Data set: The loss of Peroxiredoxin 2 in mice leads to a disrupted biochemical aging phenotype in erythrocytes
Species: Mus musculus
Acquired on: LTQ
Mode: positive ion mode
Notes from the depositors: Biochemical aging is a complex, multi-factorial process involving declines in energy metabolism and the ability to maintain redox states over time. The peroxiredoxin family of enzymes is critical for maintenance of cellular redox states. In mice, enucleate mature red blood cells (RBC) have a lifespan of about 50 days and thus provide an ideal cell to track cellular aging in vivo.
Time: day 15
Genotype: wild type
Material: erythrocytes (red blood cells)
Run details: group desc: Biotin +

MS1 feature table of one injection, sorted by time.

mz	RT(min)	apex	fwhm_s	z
570.4	5.63	1.6e4	2	-
693.5	5.63	1.4e4	7	-
132.4	5.63	1.1e4	3	-
846.1	5.63	1.0e4	4	-
543.5	5.63	9.9e3	2	-
526.4	5.64	3.1e4	2	-
797.3	5.64	2.2e4	3	-
787.3	5.64	1.3e4	1	-
380.9	5.64	1.1e4	2	-
764.4	5.65	8.9e4	4	1
409.2	5.65	3.2e4	2	-
256.3	5.65	3.0e4	3	-
746.6	5.65	2.9e4	7	-
438.4	5.65	2.6e4	3	-
892.5	5.65	2.1e4	4	-
487.5	5.65	2.0e4	4	-
795.9	5.65	1.6e4	2	-
531.5	5.65	1.2e4	2	-
744.2	5.65	5.2e4	2	-
443.4	5.65	3.1e4	3	-
789.9	5.65	1.7e4	2	-
468.4	5.65	1.4e4	4	-
567.7	5.65	1.3e4	2	-
737.6	5.66	7.8e4	3	1
306.2	5.66	1.9e4	2	-
262.2	5.66	1.6e4	9	-
230.1	5.66	1.4e4	6	-
684.8	5.66	1.2e4	1	-
350.2	5.67	2.3e4	2	-
692.3	5.67	2.3e4	4	-
747.5	5.67	2.2e4	2	-
740.6	5.67	1.9e4	4	-
674.4	5.67	1.5e4	3	-
248.3	5.67	1.4e4	6	-
192.1	5.67	1.2e4	4	-
826.4	5.67	6.3e4	2	1
825.4	5.67	4.5e4	2	-
743.8	5.67	3.1e4	6	-
820.5	5.67	2.2e4	4	-
213.1	5.67	1.7e4	2	-
